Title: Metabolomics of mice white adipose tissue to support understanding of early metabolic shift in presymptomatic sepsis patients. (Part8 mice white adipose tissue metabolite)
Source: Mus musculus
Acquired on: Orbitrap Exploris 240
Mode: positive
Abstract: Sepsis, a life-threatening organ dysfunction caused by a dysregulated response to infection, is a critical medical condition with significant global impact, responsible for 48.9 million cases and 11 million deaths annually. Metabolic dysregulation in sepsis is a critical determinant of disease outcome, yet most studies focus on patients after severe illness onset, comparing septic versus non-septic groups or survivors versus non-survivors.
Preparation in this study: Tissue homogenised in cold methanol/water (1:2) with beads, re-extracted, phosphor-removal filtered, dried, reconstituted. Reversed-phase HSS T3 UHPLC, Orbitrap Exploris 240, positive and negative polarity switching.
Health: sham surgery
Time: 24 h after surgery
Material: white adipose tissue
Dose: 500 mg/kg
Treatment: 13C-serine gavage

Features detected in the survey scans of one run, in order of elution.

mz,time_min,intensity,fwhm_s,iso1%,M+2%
632.277,11.12,7.9e4,7,-,-
113.132,11.12,7.7e4,9,-,-
682.598,11.12,7.0e4,5,-,-
358.368,11.13,2.0e5,5,-,-
422.327,11.13,1.1e5,10,-,-
369.384,11.13,7.5e4,3,-,-
864.526,11.14,4.2e5,5,59,18
312.362,11.14,1.8e5,10,-,-
628.463,11.14,1.8e5,7,-,-
286.274,11.14,8.4e4,7,-,-
790.590,11.14,8.3e4,3,-,-
163.075,11.14,7.5e4,18,-,-
215.126,11.14,7.2e4,6,-,-
213.185,11.14,7.2e4,19,-,-
804.490,11.14,6.7e4,6,-,-
470.812,11.14,6.6e4,7,-,-
429.240,11.15,1.8e5,11,-,-
244.227,11.15,7.0e4,15,-,-
565.855,11.16,1.0e5,6,-,-
557.348,11.16,9.0e4,13,-,-
106.086,11.16,7.3e4,8,-,-
820.499,11.18,4.5e5,6,54,20
467.875,11.18,8.4e4,28,-,-
253.143,11.18,7.6e4,57,-,-
746.563,11.19,1.2e5,9,-,-
649.303,11.19,8.2e4,178,-,-
246.178,11.19,7.9e4,11,-,-
306.300,11.19,7.5e4,7,-,-
579.361,11.19,6.7e4,22,-,-
292.285,11.20,3.4e5,5,-,-
297.240,11.20,2.2e5,5,-,-
407.337,11.20,1.3e5,4,-,-
150.027,11.20,1.1e5,194,-,-
287.149,11.20,8.5e4,24,-,-
129.048,11.20,8.0e4,11,-,-
402.358,11.20,7.3e4,5,-,-
659.287,11.21,3.3e5,5,-,-
637.305,11.21,2.7e5,6,38,-
512.316,11.21,1.3e5,5,-,-
675.261,11.21,1.1e5,5,-,-
243.195,11.21,9.1e4,25,-,-
331.889,11.21,7.4e4,27,-,-
70.073,11.21,7.1e4,9,-,-
363.311,11.22,6.4e5,5,22,-
776.473,11.22,4.1e5,6,55,16
521.829,11.22,8.0e4,9,-,-
168.102,11.22,7.3e4,14,-,-
336.311,11.23,6.9e5,5,21,-
595.372,11.23,9.2e4,9,-,-
84.044,11.23,7.1e4,10,-,-
143.107,11.24,7.7e4,5,-,-
230.183,11.24,7.1e4,13,-,-
295.263,11.24,6.8e4,5,-,-
684.297,11.25,1.2e5,97,-,-
88.022,11.25,7.2e4,24,-,-
341.267,11.25,7.1e4,3,-,-
732.447,11.26,3.6e5,6,52,-
389.306,11.26,8.5e4,5,-,-
309.240,11.27,1.1e5,5,-,-
518.811,11.27,7.3e4,3,-,-
150.112,11.27,6.8e4,5,-,-
269.248,11.29,4.3e5,6,18,-
557.348,11.29,1.2e5,21,-,-
470.351,11.29,1.0e5,14,-,-
411.319,11.29,8.6e4,3,-,-
682.598,11.29,7.8e4,28,-,-
113.096,11.29,7.4e4,18,-,-
617.384,11.29,6.8e4,18,-,-
496.421,11.29,6.6e4,11,-,-
600.698,11.30,1.0e5,288,-,-
193.143,11.30,9.0e4,34,-,-
184.133,11.30,7.3e4,3,-,-
688.421,11.31,3.1e5,6,70,-
280.263,11.31,2.4e5,5,-,-
556.342,11.31,1.3e5,5,-,-
448.337,11.31,1.1e5,6,-,-
315.253,11.31,9.3e4,9,-,-
89.085,11.31,8.2e4,65,-,-
249.206,11.31,8.0e4,12,-,-
716.437,11.31,7.4e4,14,-,-
573.860,11.31,7.3e4,5,-,-
135.102,11.31,7.3e4,7,-,-
608.385,11.31,7.0e4,5,-,-
183.174,11.32,8.4e4,26,-,-
571.461,11.32,7.4e4,5,-,-
287.269,11.32,7.0e4,20,-,-
172.169,11.32,6.6e4,8,-,-
601.373,11.33,1.3e5,9,-,-
477.301,11.33,7.6e4,18,-,-
644.394,11.34,2.4e5,6,59,-
600.368,11.34,1.7e5,7,-,-
834.615,11.34,8.6e4,4,-,-
452.358,11.34,8.3e4,5,-,-
483.409,11.34,7.6e4,4,-,-
349.237,11.35,1.8e5,5,-,-
790.589,11.35,1.5e5,10,41,-
426.324,11.35,1.3e5,9,47,-
285.298,11.35,8.8e4,101,-,-
193.970,11.35,8.2e4,8,-,-
478.368,11.35,7.4e4,11,-,-
760.463,11.36,8.6e4,30,-,-
127.112,11.36,7.3e4,9,-,-
67.054,11.36,7.3e4,7,-,-
579.361,11.37,7.7e4,20,-,-
70.065,11.37,7.7e4,18,-,-
70.073,11.37,7.3e4,15,-,-
572.371,11.38,1.4e5,5,-,-
415.211,11.38,7.3e4,15,-,-
632.277,11.38,6.7e4,5,-,-
244.227,11.38,6.6e4,3,-,-
746.563,11.39,3.0e5,8,33,-
481.817,11.39,8.7e4,45,-,-
469.329,11.39,8.3e4,35,-,-
153.127,11.39,7.5e4,25,-,-
289.274,11.41,2.3e5,19,-,-
404.311,11.41,9.1e4,7,-,-
306.300,11.42,8.1e4,10,-,-
323.916,11.42,7.4e4,15,-,-
136.990,11.43,7.1e4,13,-,-
190.988,11.44,7.0e4,35,-,-
347.125,11.44,6.8e4,6,-,-
702.536,11.45,4.2e5,7,39,-
521.773,11.45,8.5e4,30,-,-
380.301,11.45,7.9e4,5,-,-
535.335,11.45,7.4e4,9,-,-
213.185,11.46,7.9e4,22,-,-
448.336,11.46,7.7e4,4,-,-
377.266,11.47,1.5e5,5,-,-
337.272,11.47,9.0e4,21,-,-
233.175,11.47,6.8e4,11,-,-
658.510,11.48,5.7e5,8,37,-
355.285,11.48,1.3e5,7,-,-
336.326,11.48,9.0e4,32,-,-
553.407,11.49,4.6e5,29,-,-
163.075,11.49,8.0e4,5,-,-
111.080,11.49,7.9e4,26,-,-
269.211,11.49,7.5e4,31,-,-
187.096,11.49,6.6e4,20,-,-
359.243,11.50,8.0e4,44,-,-
565.855,11.50,7.9e4,13,-,-
183.138,11.50,7.7e4,14,-,-
514.419,11.50,7.2e4,4,-,-
246.178,11.50,7.1e4,19,-,-
614.484,11.52,7.2e5,8,35,8
313.177,11.52,7.5e4,7,-,-
454.767,11.52,7.3e4,14,-,-
513.415,11.54,1.6e5,20,-,-
554.409,11.54,1.6e5,20,-,-
548.452,11.55,2.3e5,38,39,-
491.309,11.55,8.8e4,17,-,-
595.372,11.55,8.2e4,28,-,-
280.263,11.55,8.1e4,3,-,-
244.191,11.55,8.0e4,89,-,-
315.134,11.55,7.8e4,9,-,-
84.044,11.55,7.5e4,11,-,-
184.133,11.55,7.1e4,6,-,-
326.147,11.55,6.7e4,14,-,-
747.566,11.56,8.5e4,4,-,-
470.351,11.56,8.0e4,5,-,-
526.431,11.57,7.7e5,9,37,-
679.341,11.57,9.2e4,10,-,-
152.969,11.57,8.5e4,13,-,-
197.154,11.58,8.1e4,157,-,-
150.112,11.58,6.6e4,18,-,-
448.336,11.59,9.1e4,6,-,-
295.226,11.59,8.3e4,7,-,-
469.296,11.59,7.7e4,20,-,-
206.988,11.59,7.5e4,13,-,-
528.768,11.59,7.4e4,57,-,-
197.117,11.59,6.9e4,14,-,-
482.405,11.60,7.3e5,9,29,-
522.355,11.60,6.3e5,7,32,-
127.112,11.60,7.0e4,40,-,-
267.268,11.60,6.8e4,16,-,-
177.956,11.60,6.7e4,17,-,-
428.381,11.62,7.2e4,20,-,-
181.987,11.62,7.2e4,9,-,-
495.224,11.62,7.1e4,28,-,-
517.778,11.63,1.0e5,93,-,-
543.842,11.63,9.3e4,24,-,-
237.185,11.63,7.6e4,47,-,-
187.133,11.63,6.9e4,35,-,-
88.022,11.63,6.9e4,7,-,-
438.379,11.64,6.1e5,9,-,-
143.107,11.64,7.3e4,13,-,-
371.363,11.65,2.9e5,5,28,-
394.353,11.65,2.7e5,10,24,-
427.378,11.65,2.5e5,34,-,-
272.258,11.65,2.4e5,6,-,-
551.345,11.65,9.1e4,51,-,-
249.206,11.65,7.9e4,100,-,-
518.813,11.65,7.0e4,12,-,-
255.232,11.66,4.4e5,8,17,-
340.358,11.66,1.9e5,27,-,-
377.326,11.66,1.6e5,9,-,-
277.214,11.66,1.3e5,5,-,-
127.075,11.66,9.5e4,31,-,-
172.170,11.66,7.2e4,10,-,-
97.101,11.66,6.8e4,6,-,-
237.221,11.67,1.4e5,10,-,-
317.269,11.67,1.2e5,4,-,-
323.916,11.67,8.0e4,82,-,-
153.127,11.67,7.0e4,7,-,-
339.251,11.68,2.3e5,5,-,-
404.311,11.68,8.7e4,4,-,-
287.269,11.68,7.3e4,13,-,-
609.882,11.68,6.7e4,7,-,-
185.154,11.68,6.7e4,9,-,-
315.253,11.69,5.1e5,6,17,-
532.710,11.69,8.0e4,42,-,-
129.091,11.69,7.9e4,6,-,-
579.361,11.69,7.8e4,4,-,-
225.185,11.69,6.6e4,11,-,-
747.566,11.70,1.2e5,7,-,-
136.990,11.70,7.4e4,22,-,-
319.284,11.70,6.8e4,13,-,-
565.855,11.71,8.1e4,12,-,-
521.829,11.71,8.0e4,42,-,-
103.050,11.71,7.7e4,11,-,-
804.489,11.71,7.4e4,21,-,-
139.075,11.71,7.3e4,13,-,-
181.987,11.71,6.8e4,5,-,-
467.301,11.71,6.7e4,8,-,-
434.852,11.71,6.6e4,15,-,-
388.342,11.73,9.3e4,13,-,-
143.070,11.73,8.2e4,88,-,-
89.085,11.73,7.3e4,14,-,-
192.008,11.73,6.9e4,29,-,-
449.360,11.74,1.1e5,37,-,-
477.301,11.74,8.7e4,8,-,-
84.044,11.74,7.6e4,76,-,-
393.298,11.75,2.6e5,13,25,-
624.236,11.75,8.3e4,21,-,-
89.964,11.75,7.5e4,42,-,-
193.159,11.75,6.6e4,9,-,-
371.101,11.76,4.0e5,6,38,24
270.316,11.76,1.4e5,5,-,-
557.348,11.76,9.5e4,21,-,-
287.149,11.76,9.3e4,84,-,-
444.405,11.76,8.6e4,32,-,-
103.075,11.76,8.5e4,51,-,-
98.079,11.76,7.9e4,36,-,-
719.704,11.76,6.7e4,11,-,-
554.176,11.77,7.5e5,5,49,37
537.149,11.77,1.7e5,5,47,-
601.375,11.77,7.9e4,7,-,-
311.164,11.78,1.1e5,5,-,-
199.126,11.78,7.6e4,69,-,-
402.358,11.79,9.6e4,29,-,-
491.309,11.79,8.7e4,20,-,-
297.242,11.79,7.8e4,28,-,-
241.180,11.79,7.4e4,11,-,-
233.175,11.79,7.2e4,10,-,-
658.510,11.80,5.3e5,8,37,-
587.868,11.80,8.0e4,8,-,-
313.310,11.81,9.4e4,21,-,-
253.946,11.81,6.8e4,7,-,-
579.361,11.82,8.8e4,5,-,-
129.048,11.82,7.7e4,12,-,-
183.174,11.82,6.8e4,23,-,-
430.389,11.83,6.8e5,6,29,-
614.484,11.83,5.8e5,8,-,-
440.267,11.83,7.5e4,5,-,-
369.384,11.85,2.1e5,7,-,-
730.531,11.85,1.2e5,7,-,-
230.890,11.85,7.3e4,29,-,-
271.206,11.86,1.0e5,9,-,-
125.032,11.86,6.8e4,51,-,-
570.458,11.87,7.3e5,8,33,-
535.335,11.87,8.1e4,11,-,-
365.303,11.87,6.8e4,10,-,-
441.298,11.88,1.1e5,194,-,-
267.231,11.88,6.7e4,5,-,-
513.322,11.89,1.0e5,32,-,-
361.222,11.89,7.3e4,13,-,-
337.932,11.89,7.2e4,6,-,-
507.793,11.90,1.0e5,68,-,-
337.272,11.90,8.8e4,15,-,-
257.248,11.90,6.8e4,24,-,-
526.431,11.91,7.8e5,7,30,-
538.539,11.92,8.4e4,14,-,-
377.229,11.93,2.0e5,6,-,-
348.274,11.93,1.1e5,3,-,-
482.405,11.94,7.1e5,8,26,-
686.505,11.94,1.8e5,9,39,-
270.279,11.94,1.5e5,7,-,-
694.496,11.94,1.5e5,20,-,-
565.855,11.94,9.2e4,11,-,-
682.598,11.94,8.4e4,43,-,-
380.301,11.94,8.3e4,5,-,-
135.102,11.94,6.6e4,16,-,-
642.479,11.96,2.2e5,10,-,-
200.165,11.96,7.6e4,14,-,-
148.097,11.96,6.7e4,11,-,-
331.889,11.96,6.6e4,15,-,-
184.133,11.97,8.0e4,14,-,-
617.384,11.97,7.7e4,10,-,-
319.284,11.97,6.7e4,5,-,-
535.335,11.98,8.3e4,6,-,-
163.075,11.98,7.4e4,23,-,-
529.332,11.98,6.8e4,7,-,-
300.290,12.00,4.4e5,5,23,-
388.394,12.00,2.8e5,5,30,-
643.482,12.00,1.1e5,7,-,-
291.195,12.00,7.8e4,105,-,-
395.356,12.00,7.2e4,6,-,-
598.452,12.01,2.4e5,9,41,-
172.170,12.01,7.6e4,14,-,-
85.101,12.02,7.5e4,17,-,-
533.280,12.03,1.7e5,7,-,-
730.531,12.03,7.8e4,5,-,-
804.490,12.04,7.0e4,5,-,-
73.969,12.05,7.0e4,5,-,-
233.175,12.05,6.8e4,11,-,-
469.295,12.07,8.6e4,18,-,-
177.956,12.08,7.1e4,41,-,-
267.268,12.10,8.4e4,43,-,-
237.221,12.10,6.9e4,19,-,-
554.429,12.11,2.6e5,9,32,-
115.039,12.11,1.4e5,82,-,-
746.562,12.11,9.7e4,7,-,-
491.309,12.11,9.0e4,19,-,-
243.195,12.11,8.3e4,51,-,-
88.022,12.11,7.3e4,7,-,-
246.178,12.11,7.1e4,14,-,-
199.133,12.11,6.9e4,30,-,-
388.342,12.12,1.7e5,5,-,-
326.147,12.13,6.6e4,19,-,-
702.537,12.14,1.2e5,7,-,-
564.359,12.15,9.2e4,121,-,-
327.078,12.15,8.8e4,121,-,-
510.400,12.16,2.9e5,9,28,-
272.258,12.16,6.8e4,5,-,-
535.335,12.17,9.4e4,18,-,-
172.170,12.17,7.0e4,21,-,-
658.510,12.19,1.9e5,7,42,-
480.157,12.19,1.3e5,5,-,-
624.236,12.19,8.3e4,47,-,-
573.358,12.19,8.0e4,21,-,-
294.219,12.19,7.0e4,4,-,-
166.985,12.20,7.1e4,3,-,-
466.374,12.21,1.7e5,10,-,-
730.532,12.21,8.0e4,5,-,-
595.371,12.21,7.9e4,14,-,-
344.316,12.22,1.8e5,6,-,-
111.080,12.22,7.5e4,37,-,-
331.889,12.22,7.4e4,24,-,-
431.777,12.22,7.2e4,11,-,-
152.969,12.22,6.6e4,8,-,-
267.230,12.23,8.2e4,18,-,-
614.484,12.24,1.9e5,8,-,-
686.505,12.24,1.3e5,7,-,-
521.829,12.24,7.9e4,22,-,-
469.295,12.24,7.3e4,6,-,-
88.022,12.25,7.5e4,46,-,-
587.868,12.25,7.2e4,5,-,-
67.054,12.25,6.7e4,14,-,-
503.799,12.26,8.6e4,18,-,-
114.055,12.26,6.9e4,7,-,-
297.279,12.27,1.8e5,7,-,-
337.271,12.27,1.2e5,35,-,-
185.154,12.27,7.2e4,8,-,-
474.415,12.28,1.0e5,26,-,-
139.075,12.28,8.5e4,25,-,-
369.384,12.28,7.5e4,15,-,-
471.796,12.28,6.8e4,7,-,-
570.457,12.30,2.7e5,7,38,-
163.075,12.30,7.3e4,30,-,-
272.258,12.30,7.3e4,14,-,-
143.107,12.30,6.9e4,11,-,-
309.240,12.31,1.0e5,18,-,-
253.180,12.31,8.3e4,74,-,-
148.973,12.31,7.5e4,5,-,-
237.185,12.31,7.4e4,31,-,-
528.768,12.31,7.1e4,5,-,-
199.126,12.31,7.0e4,11,-,-
521.773,12.32,7.8e4,9,-,-
230.183,12.32,7.1e4,12,-,-
200.164,12.32,6.9e4,7,-,-
631.392,12.32,6.6e4,11,-,-
526.431,12.33,2.8e5,7,30,-
642.479,12.33,1.7e5,9,32,-
440.382,12.33,8.1e4,19,-,-
148.977,12.33,6.7e4,5,-,-
495.345,12.35,6.7e4,8,-,-
414.431,12.35,6.7e4,4,-,-
422.348,12.36,1.1e5,16,-,-
187.133,12.36,8.7e4,35,-,-
287.258,12.36,6.8e4,11,-,-
482.405,12.37,3.3e5,6,21,-
479.371,12.37,3.3e5,35,33,-
513.322,12.37,1.1e5,22,-,-
587.868,12.37,9.8e4,9,-,-
557.348,12.37,9.8e4,26,-,-
467.301,12.37,6.9e4,11,-,-
135.102,12.38,7.3e4,11,-,-
684.203,12.38,6.6e4,13,-,-
439.378,12.39,2.4e5,27,-,-
598.452,12.39,2.1e5,8,34,-
385.379,12.39,1.7e5,8,-,-
